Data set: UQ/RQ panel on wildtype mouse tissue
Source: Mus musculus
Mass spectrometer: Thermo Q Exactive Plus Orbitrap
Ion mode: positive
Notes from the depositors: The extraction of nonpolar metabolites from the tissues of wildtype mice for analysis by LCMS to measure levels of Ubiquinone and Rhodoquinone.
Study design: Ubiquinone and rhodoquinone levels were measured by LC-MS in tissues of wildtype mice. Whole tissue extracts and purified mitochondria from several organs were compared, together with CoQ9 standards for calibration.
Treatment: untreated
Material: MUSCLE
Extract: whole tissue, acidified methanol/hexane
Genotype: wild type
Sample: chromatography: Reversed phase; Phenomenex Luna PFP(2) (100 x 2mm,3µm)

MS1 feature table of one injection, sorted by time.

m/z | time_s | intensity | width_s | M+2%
650.434 | 410 | 3.2e4 | 32 | -
802.610 | 410 | 3.0e4 | 21 | -
817.612 | 410 | 2.9e4 | 85 | -
651.450 | 410 | 2.6e4 | 14 | -
652.446 | 410 | 2.5e4 | 18 | -
979.692 | 410 | 2.4e4 | 11 | -
930.683 | 410 | 2.2e4 | 5 | -
877.602 | 410 | 2.2e4 | 6 | -
761.587 | 410 | 2.0e4 | 5 | -
619.436 | 411 | 5.0e4 | 55 | -
785.567 | 411 | 4.2e4 | 6 | -
853.176 | 411 | 4.1e4 | 7 | -
757.578 | 411 | 3.5e4 | 95 | -
854.169 | 411 | 3.4e4 | 8 | -
847.629 | 411 | 3.2e4 | 95 | -
814.655 | 411 | 3.1e4 | 8 | -
855.172 | 411 | 3.0e4 | 7 | -
674.492 | 411 | 2.8e4 | 7 | -
957.710 | 411 | 2.5e4 | 8 | -
737.488 | 411 | 2.4e4 | 6 | -
716.560 | 411 | 2.3e4 | 96 | -
755.576 | 411 | 2.2e4 | 9 | -
977.708 | 411 | 2.2e4 | 10 | -
624.578 | 411 | 2.2e4 | 17 | -
809.560 | 411 | 2.1e4 | 14 | -
798.677 | 411 | 2.0e4 | 8 | -
745.533 | 411 | 2.0e4 | 6 | -
845.612 | 411 | 2.0e4 | 5 | -
975.740 | 412 | 2.0e4 | 9 | -
821.606 | 412 | 2.4e4 | 24 | -
888.735 | 413 | 2.9e4 | 9 | -
829.603 | 413 | 2.7e4 | 9 | -
855.623 | 413 | 2.3e4 | 4 | -
941.739 | 413 | 5.3e4 | 11 | -
928.709 | 413 | 4.6e4 | 11 | -
950.682 | 413 | 3.7e4 | 6 | -
916.698 | 413 | 3.6e4 | 10 | -
635.420 | 413 | 3.4e4 | 5 | -
629.481 | 413 | 3.1e4 | 20 | -
955.735 | 413 | 3.0e4 | 6 | -
851.587 | 413 | 3.0e4 | 7 | -
623.376 | 413 | 2.5e4 | 6 | -
672.518 | 413 | 2.4e4 | 21 | -
969.695 | 413 | 2.4e4 | 11 | -
755.557 | 413 | 2.1e4 | 11 | -
849.609 | 413 | 2.1e4 | 9 | -
733.553 | 414 | 2.1e4 | 6 | -
838.607 | 414 | 2.1e4 | 4 | -
930.670 | 414 | 2.0e4 | 3 | -
799.577 | 415 | 4.9e4 | 7 | -
760.582 | 415 | 3.9e4 | 115 | -
734.567 | 415 | 3.4e4 | 2 | -
788.607 | 415 | 3.1e4 | 12 | -
675.502 | 415 | 3.0e4 | 13 | -
845.681 | 415 | 2.4e4 | 6 | -
609.361 | 415 | 2.3e4 | 6 | -
702.402 | 415 | 2.2e4 | 7 | -
674.500 | 415 | 2.0e4 | 7 | -
758.579 | 415 | 2.0e4 | 41 | -
855.731 | 415 | 4.7e4 | 10 | -
786.595 | 415 | 2.4e4 | 10 | -
823.757 | 415 | 2.2e4 | 8 | -
822.770 | 416 | 3.4e4 | 3 | -
967.667 | 416 | 3.1e4 | 9 | -
950.692 | 416 | 2.8e4 | 4 | -
783.612 | 416 | 2.5e4 | 7 | -
872.729 | 417 | 4.7e4 | 7 | -
924.763 | 418 | 5.7e4 | 3 | -
941.724 | 418 | 5.2e4 | 5 | -
691.490 | 418 | 2.6e4 | 21 | -
809.548 | 418 | 2.6e4 | 12 | -
876.788 | 418 | 2.1e4 | 9 | -
926.706 | 419 | 3.5e4 | 4 | -
844.711 | 419 | 3.2e4 | 8 | -
651.449 | 419 | 2.0e4 | 6 | -
829.612 | 420 | 2.1e4 | 6 | -
877.741 | 421 | 2.2e4 | 12 | -
841.693 | 422 | 5.7e4 | 15 | -
899.694 | 422 | 4.8e4 | 12 | -
839.641 | 422 | 4.3e4 | 6 | -
946.728 | 422 | 4.2e4 | 27 | -
605.405 | 422 | 4.0e4 | 9 | -
973.760 | 422 | 3.8e4 | 22 | -
872.745 | 422 | 3.8e4 | 6 | -
616.592 | 422 | 3.8e4 | 9 | -
942.720 | 422 | 3.5e4 | 17 | -
757.599 | 422 | 3.4e4 | 5 | -
683.430 | 422 | 3.4e4 | 6 | -
902.675 | 422 | 3.4e4 | 10 | -
930.703 | 422 | 3.1e4 | 9 | -
971.742 | 422 | 3.0e4 | 22 | -
759.581 | 422 | 3.0e4 | 21 | -
748.538 | 422 | 2.8e4 | 33 | -
797.551 | 422 | 2.8e4 | 7 | -
901.647 | 422 | 2.7e4 | 12 | -
761.579 | 422 | 2.7e4 | 14 | -
721.490 | 422 | 2.6e4 | 73 | -
674.496 | 422 | 2.6e4 | 25 | -
962.731 | 422 | 2.4e4 | 12 | -
812.619 | 422 | 2.4e4 | 7 | -
789.599 | 422 | 2.3e4 | 17 | -
855.633 | 423 | 5.2e4 | 3 | -
802.604 | 423 | 3.3e4 | 14 | -
770.625 | 423 | 3.0e4 | 30 | -
602.607 | 423 | 2.9e4 | 67 | -
942.737 | 423 | 2.8e4 | 4 | -
825.567 | 423 | 2.5e4 | 4 | -
623.381 | 423 | 2.3e4 | 6 | -
703.514 | 423 | 2.2e4 | 12 | -
860.694 | 423 | 2.1e4 | 30 | -
723.485 | 423 | 2.1e4 | 7 | -
880.751 | 423 | 3.9e4 | 14 | -
900.799 | 424 | 2.8e4 | 14 | -
977.725 | 424 | 2.1e4 | 11 | -
970.734 | 424 | 2.0e4 | 12 | -
931.694 | 424 | 4.6e4 | 7 | -
645.456 | 425 | 4.3e4 | 5 | -
757.574 | 425 | 3.3e4 | 3 | -
675.491 | 425 | 3.2e4 | 6 | -
629.491 | 425 | 3.0e4 | 4 | -
815.659 | 425 | 2.6e4 | 6 | -
798.662 | 425 | 2.6e4 | 14 | -
727.475 | 425 | 2.5e4 | 9 | -
661.443 | 425 | 2.4e4 | 12 | -
977.702 | 425 | 2.3e4 | 7 | -
846.626 | 425 | 2.3e4 | 7 | -
833.586 | 425 | 2.3e4 | 34 | -
979.699 | 425 | 2.3e4 | 9 | -
828.619 | 425 | 2.2e4 | 6 | -
758.445 | 425 | 2.2e4 | 4 | -
605.618 | 425 | 2.1e4 | 7 | -
830.636 | 425 | 2.1e4 | 19 | -
878.736 | 425 | 2.0e4 | 7 | -
793.564 | 426 | 2.6e4 | 10 | -
810.549 | 426 | 2.4e4 | 27 | -
889.809 | 426 | 2.2e4 | 4 | -
888.818 | 427 | 4.9e4 | 7 | -
842.702 | 429 | 4.1e4 | 31 | -
862.790 | 429 | 3.3e4 | 9 | -
861.623 | 429 | 3.2e4 | 21 | -
766.523 | 429 | 2.8e4 | 106 | -
786.592 | 429 | 2.7e4 | 23 | -
745.519 | 429 | 2.4e4 | 13 | -
769.596 | 429 | 2.4e4 | 7 | -
798.678 | 429 | 2.0e4 | 7 | -
855.643 | 430 | 5.7e4 | 15 | -
731.543 | 430 | 5.5e4 | 113 | -
774.435 | 430 | 5.3e4 | 25 | -
929.686 | 430 | 5.3e4 | 26 | -
813.611 | 430 | 5.2e4 | 50 | -
932.677 | 430 | 5.1e4 | 26 | -
859.695 | 430 | 4.8e4 | 31 | -
843.718 | 430 | 4.7e4 | 6 | -
687.400 | 430 | 4.5e4 | 20 | -
645.448 | 430 | 4.3e4 | 18 | -
967.682 | 430 | 4.1e4 | 22 | -
803.608 | 430 | 4.0e4 | 40 | -
837.580 | 430 | 4.0e4 | 47 | -
814.644 | 430 | 4.0e4 | 22 | -
872.759 | 430 | 3.9e4 | 10 | -
639.348 | 430 | 3.9e4 | 17 | -
961.725 | 430 | 3.8e4 | 23 | -
827.594 | 430 | 3.7e4 | 18 | -
833.437 | 430 | 3.7e4 | 31 | -
675.499 | 430 | 3.6e4 | 12 | -
770.624 | 430 | 3.5e4 | 10 | -
836.573 | 430 | 3.5e4 | 78 | -
825.581 | 430 | 3.4e4 | 20 | -
955.722 | 430 | 3.4e4 | 26 | -
635.418 | 430 | 3.3e4 | 4 | -
820.603 | 430 | 3.3e4 | 30 | -
634.644 | 430 | 2.8e4 | 33 | -
877.595 | 430 | 2.7e4 | 4 | -
771.605 | 430 | 2.6e4 | 11 | -
666.463 | 430 | 2.5e4 | 25 | -
609.356 | 430 | 2.5e4 | 34 | -
769.613 | 430 | 2.4e4 | 10 | -
831.629 | 430 | 2.3e4 | 6 | -
758.467 | 430 | 2.2e4 | 47 | -
979.706 | 430 | 2.2e4 | 5 | 87
758.594 | 430 | 2.2e4 | 28 | -
726.461 | 430 | 2.1e4 | 28 | -
704.509 | 430 | 2.1e4 | 17 | -
775.448 | 430 | 2.0e4 | 73 | -
662.448 | 430 | 2.0e4 | 28 | -
797.549 | 431 | 2.7e4 | 4 | -
972.739 | 431 | 2.3e4 | 20 | -
839.656 | 431 | 5.0e4 | 7 | -
957.706 | 431 | 3.1e4 | 15 | -
648.478 | 431 | 2.8e4 | 9 | -
902.666 | 431 | 2.8e4 | 5 | -
659.515 | 431 | 2.7e4 | 24 | -
846.627 | 431 | 2.3e4 | 7 | -
809.546 | 431 | 2.3e4 | 3 | -
602.596 | 432 | 2.8e4 | 12 | -
916.688 | 432 | 3.9e4 | 12 | -
903.660 | 432 | 3.7e4 | 15 | -
788.601 | 432 | 3.5e4 | 17 | -
815.635 | 432 | 3.1e4 | 9 | -
959.723 | 432 | 3.1e4 | 6 | -
792.546 | 432 | 3.0e4 | 53 | -
853.585 | 432 | 2.7e4 | 4 | -
880.625 | 432 | 2.7e4 | 6 | -
646.620 | 432 | 2.5e4 | 10 | -
834.442 | 432 | 2.3e4 | 12 | -
777.573 | 432 | 2.2e4 | 62 | -
749.531 | 432 | 2.0e4 | 16 | -
667.411 | 432 | 2.0e4 | 7 | -
965.717 | 433 | 3.6e4 | 6 | -
837.594 | 433 | 3.6e4 | 6 | -
942.727 | 433 | 3.5e4 | 9 | -
969.725 | 433 | 3.3e4 | 25 | -
771.612 | 433 | 2.8e4 | 11 | -
877.753 | 433 | 2.5e4 | 10 | -
624.579 | 433 | 2.2e4 | 23 | -
755.563 | 433 | 2.0e4 | 5 | -
811.579 | 434 | 4.3e4 | 36 | -
829.622 | 434 | 3.1e4 | 31 | -
890.648 | 434 | 3.1e4 | 12 | -
800.575 | 434 | 2.9e4 | 32 | -
962.728 | 434 | 2.7e4 | 10 | -
703.511 | 434 | 2.3e4 | 18 | -
735.524 | 434 | 2.0e4 | 11 | -
873.658 | 434 | 2.0e4 | 7 | -
928.684 | 434 | 3.6e4 | 4 | -
757.575 | 434 | 3.0e4 | 14 | -
727.465 | 434 | 2.8e4 | 25 | -
888.767 | 434 | 2.7e4 | 15 | -
851.579 | 434 | 2.7e4 | 11 | -
821.604 | 434 | 2.5e4 | 28 | -
991.741 | 434 | 2.4e4 | 19 | -
971.747 | 434 | 2.3e4 | 15 | -
904.665 | 434 | 2.2e4 | 12 | -
666.453 | 434 | 2.0e4 | 3 | -
901.675 | 435 | 3.6e4 | 14 | -
683.448 | 435 | 2.5e4 | 17 | -
967.703 | 435 | 3.2e4 | 3 | -
837.582 | 435 | 3.1e4 | 4 | -
705.505 | 435 | 2.6e4 | 24 | -
639.415 | 435 | 2.6e4 | 27 | -
605.409 | 436 | 3.9e4 | 22 | -
815.654 | 436 | 2.6e4 | 7 | -
661.442 | 437 | 2.3e4 | 3 | -
965.734 | 437 | 3.9e4 | 6 | -
605.530 | 437 | 2.6e4 | 29 | -
733.550 | 437 | 2.2e4 | 20 | -
751.504 | 437 | 2.0e4 | 9 | -
928.836 | 438 | 4.1e4 | 6 | -
629.476 | 438 | 2.9e4 | 9 | -
946.715 | 438 | 2.8e4 | 9 | -
992.749 | 438 | 2.8e4 | 10 | -
846.614 | 438 | 2.5e4 | 4 | -
970.729 | 438 | 2.1e4 | 9 | -
677.475 | 439 | 5.5e4 | 75 | -
975.767 | 439 | 4.6e4 | 15 | -
802.599 | 439 | 3.5e4 | 11 | -
901.705 | 439 | 3.3e4 | 4 | -
954.731 | 439 | 2.8e4 | 15 | -
812.619 | 439 | 2.2e4 | 4 | -
648.473 | 440 | 2.8e4 | 19 | -
942.275 | 441 | 2.2e4 | 10 | -
817.600 | 442 | 2.3e4 | 7 | -
755.562 | 442 | 2.0e4 | 3 | -
942.765 | 442 | 4.0e4 | 3 | -
675.496 | 442 | 2.9e4 | 7 | -
975.754 | 444 | 2.4e4 | 5 | -
653.467 | 444 | 2.2e4 | 7 | -
942.749 | 444 | 3.4e4 | 7 | -
952.697 | 444 | 3.3e4 | 6 | -
629.620 | 444 | 3.1e4 | 15 | -
688.527 | 444 | 2.9e4 | 67 | -
956.721 | 444 | 2.2e4 | 17 | -
810.561 | 444 | 2.2e4 | 6 | -
702.414 | 444 | 2.0e4 | 8 | -
857.651 | 445 | 5.2e4 | 7 | -
965.722 | 445 | 4.4e4 | 32 | -
825.574 | 445 | 3.2e4 | 11 | -
821.613 | 445 | 2.5e4 | 6 | -
753.493 | 445 | 2.4e4 | 5 | -
969.711 | 445 | 2.2e4 | 5 | -
828.619 | 445 | 2.1e4 | 25 | -
745.523 | 445 | 2.0e4 | 5 | -
672.532 | 445 | 2.3e4 | 19 | -
651.453 | 446 | 3.5e4 | 27 | -
652.449 | 446 | 3.3e4 | 22 | -
955.719 | 447 | 2.9e4 | 8 | -
929.263 | 447 | 2.0e4 | 11 | -
649.443 | 447 | 3.9e4 | 10 | -
825.586 | 447 | 3.0e4 | 7 | -
666.464 | 447 | 2.5e4 | 13 | -
761.574 | 447 | 2.3e4 | 12 | -
851.601 | 447 | 2.3e4 | 20 | -
765.511 | 447 | 2.1e4 | 9 | -
916.716 | 448 | 3.9e4 | 5 | -
681.499 | 448 | 2.2e4 | 10 | -
631.468 | 448 | 2.0e4 | 7 | -
683.447 | 449 | 2.6e4 | 13 | -
880.608 | 449 | 2.4e4 | 4 | -
961.714 | 450 | 2.7e4 | 24 | -
815.642 | 450 | 2.6e4 | 5 | -
783.589 | 450 | 2.6e4 | 4 | -
635.416 | 450 | 2.3e4 | 4 | -
774.448 | 450 | 4.1e4 | 10 | -
703.509 | 451 | 2.0e4 | 9 | -
969.721 | 452 | 2.9e4 | 9 | -
705.514 | 452 | 2.2e4 | 15 | -
926.712 | 453 | 4.6e4 | 3 | -
757.469 | 453 | 4.2e4 | 9 | -
861.623 | 453 | 3.2e4 | 30 | -
963.725 | 453 | 3.0e4 | 10 | -
903.628 | 453 | 2.7e4 | 6 | -
796.664 | 453 | 2.5e4 | 6 | -
966.742 | 453 | 2.5e4 | 10 | -
798.671 | 453 | 2.0e4 | 4 | -
802.607 | 453 | 3.3e4 | 57 | -
952.703 | 453 | 3.3e4 | 7 | -
687.401 | 453 | 3.0e4 | 37 | -
879.759 | 453 | 2.9e4 | 34 | -
691.494 | 453 | 2.2e4 | 25 | -
786.592 | 454 | 2.9e4 | 11 | -
635.433 | 454 | 2.4e4 | 7 | -
659.532 | 454 | 2.3e4 | 24 | -
774.434 | 455 | 4.0e4 | 20 | -
950.690 | 455 | 2.5e4 | 7 | -
975.750 | 455 | 2.2e4 | 16 | -
947.722 | 455 | 4.4e4 | 12 | -
629.615 | 455 | 4.0e4 | 52 | -
837.579 | 455 | 3.8e4 | 32 | -
901.676 | 455 | 3.6e4 | 9 | -
946.727 | 455 | 3.4e4 | 32 | -
671.467 | 455 | 3.3e4 | 30 | -
810.547 | 455 | 2.9e4 | 13 | -
930.689 | 455 | 2.7e4 | 7 | -
792.558 | 455 | 2.6e4 | 10 | -
755.559 | 455 | 2.5e4 | 14 | -
809.561 | 455 | 2.5e4 | 17 | -
761.582 | 455 | 2.3e4 | 15 | -
730.553 | 455 | 2.3e4 | 43 | -
958.716 | 455 | 2.1e4 | 28 | -
972.739 | 455 | 2.0e4 | 26 | -
646.463 | 455 | 2.0e4 | 9 | -
926.701 | 456 | 5.1e4 | 22 | -
747.525 | 456 | 4.8e4 | 65 | -
855.743 | 456 | 4.6e4 | 3 | -
928.716 | 456 | 4.4e4 | 15 | -
605.414 | 456 | 4.3e4 | 8 | -
840.683 | 456 | 4.2e4 | 56 | -
955.729 | 456 | 3.5e4 | 16 | -
774.570 | 456 | 3.2e4 | 70 | -
770.626 | 456 | 3.2e4 | 20 | -
658.510 | 456 | 3.0e4 | 46 | -
880.632 | 456 | 2.9e4 | 12 | -
793.555 | 456 | 2.8e4 | 19 | -
657.512 | 456 | 2.8e4 | 41 | -
964.727 | 456 | 2.4e4 | 10 | -
669.610 | 456 | 2.2e4 | 9 | -
970.719 | 456 | 2.2e4 | 21 | -
704.514 | 456 | 2.1e4 | 33 | -
815.656 | 456 | 2.9e4 | 6 | -
830.634 | 456 | 2.0e4 | 17 | -
831.632 | 456 | 2.0e4 | 20 | -
900.671 | 457 | 2.7e4 | 4 | -
733.550 | 457 | 2.4e4 | 26 | -
953.721 | 458 | 5.4e4 | 44 | -
757.447 | 458 | 5.0e4 | 47 | -
880.607 | 458 | 4.3e4 | 10 | -
616.592 | 458 | 4.3e4 | 13 | -
967.684 | 458 | 4.0e4 | 20 | -
969.710 | 458 | 3.5e4 | 9 | -
855.610 | 458 | 3.5e4 | 4 | -
675.501 | 458 | 3.4e4 | 28 | -
957.708 | 458 | 3.4e4 | 15 | -
797.567 | 458 | 3.2e4 | 14 | -
959.711 | 458 | 2.9e4 | 66 | -
800.576 | 458 | 2.8e4 | 23 | -
971.742 | 458 | 2.8e4 | 6 | -
853.582 | 458 | 2.7e4 | 5 | -
849.602 | 458 | 2.4e4 | 9 | -
689.507 | 458 | 2.3e4 | 5 | -
745.514 | 458 | 2.0e4 | 6 | -
966.727 | 458 | 2.0e4 | 6 | -
674.503 | 458 | 2.0e4 | 15 | -
901.687 | 459 | 3.1e4 | 11 | -
640.589 | 459 | 2.6e4 | 7 | -
793.567 | 459 | 2.6e4 | 6 | -
669.622 | 459 | 2.1e4 | 24 | -
696.655 | 460 | 4.4e4 | 32 | -
645.447 | 460 | 3.8e4 | 4 | -
827.601 | 460 | 3.4e4 | 37 | -
839.662 | 460 | 3.2e4 | 4 | -
666.643 | 460 | 2.7e4 | 29 | -
640.584 | 460 | 2.6e4 | 40 | -
810.562 | 460 | 2.4e4 | 4 | -
818.605 | 460 | 2.1e4 | 10 | -
825.575 | 460 | 2.9e4 | 20 | -
629.485 | 460 | 2.7e4 | 23 | -
803.602 | 460 | 2.7e4 | 6 | -
609.355 | 460 | 2.3e4 | 17 | -
705.509 | 460 | 2.2e4 | 20 | -
971.731 | 460 | 2.0e4 | 7 | -
